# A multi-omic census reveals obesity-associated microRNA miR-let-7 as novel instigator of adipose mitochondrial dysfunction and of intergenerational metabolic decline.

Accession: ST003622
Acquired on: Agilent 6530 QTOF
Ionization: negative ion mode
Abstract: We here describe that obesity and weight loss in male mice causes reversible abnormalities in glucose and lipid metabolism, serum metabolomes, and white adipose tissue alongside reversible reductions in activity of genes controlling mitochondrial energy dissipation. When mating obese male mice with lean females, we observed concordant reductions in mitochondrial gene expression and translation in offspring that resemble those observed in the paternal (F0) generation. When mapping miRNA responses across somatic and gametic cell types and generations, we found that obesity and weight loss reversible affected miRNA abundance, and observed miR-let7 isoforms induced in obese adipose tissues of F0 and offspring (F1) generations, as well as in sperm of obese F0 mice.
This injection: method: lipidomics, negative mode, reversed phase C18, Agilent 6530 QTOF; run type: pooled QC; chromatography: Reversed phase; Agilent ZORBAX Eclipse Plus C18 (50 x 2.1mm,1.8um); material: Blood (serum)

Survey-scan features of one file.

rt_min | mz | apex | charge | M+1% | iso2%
7.82 | 715.623 | 2.9e3 | 1 | 50 | -
7.82 | 283.032 | 2.1e3 | - | - | -
7.82 | 269.245 | 1.4e3 | - | - | -
7.82 | 134.046 | 1.1e3 | - | - | -
7.82 | 986.758 | 2.6e3 | 1 | 63 | -
7.82 | 1010.757 | 2.6e3 | 1 | 66 | 31
7.82 | 197.048 | 1.8e3 | - | - | -
7.82 | 382.012 | 1.6e3 | - | - | -
7.82 | 474.402 | 1.4e3 | - | - | -
7.82 | 234.976 | 1.3e3 | - | - | -
7.82 | 375.173 | 1.1e3 | - | - | -
7.83 | 808.625 | 1.9e3 | - | - | -
7.84 | 742.650 | 1.9e3 | - | - | -
7.84 | 238.995 | 1.1e3 | - | - | -
7.84 | 195.085 | 1.1e3 | - | - | -
7.85 | 738.657 | 2.2e3 | - | - | -
7.85 | 325.185 | 1.1e3 | - | - | -
7.86 | 203.026 | 1.6e3 | - | - | -
7.86 | 341.108 | 1.5e3 | - | - | -
7.87 | 227.200 | 1.3e3 | - | - | -
7.87 | 311.169 | 1.3e3 | - | - | -
7.88 | 305.214 | 2.4e3 | - | - | -
7.88 | 656.870 | 1.5e3 | - | - | -
7.88 | 366.994 | 1.3e3 | - | - | -
7.88 | 284.266 | 1.1e3 | - | - | -
7.89 | 300.009 | 2.1e3 | - | - | -
7.89 | 485.006 | 1.1e3 | - | - | -
7.90 | 739.662 | 1.4e3 | 1 | 59 | -
7.91 | 100.998 | 1.7e3 | - | - | -
7.92 | 376.103 | 1.5e3 | - | - | -
7.92 | 101.017 | 1.4e3 | - | - | -
7.92 | 956.977 | 1.3e3 | - | - | -
7.94 | 101.002 | 2.0e3 | - | - | -
7.96 | 159.076 | 1.7e3 | - | - | -
7.96 | 489.281 | 1.6e3 | - | - | -
7.96 | 280.979 | 1.5e3 | - | - | -
7.96 | 337.228 | 1.4e3 | - | - | -
7.96 | 523.003 | 1.1e3 | - | - | -
7.97 | 203.029 | 1.4e3 | - | - | -
7.97 | 158.938 | 1.3e3 | - | - | -
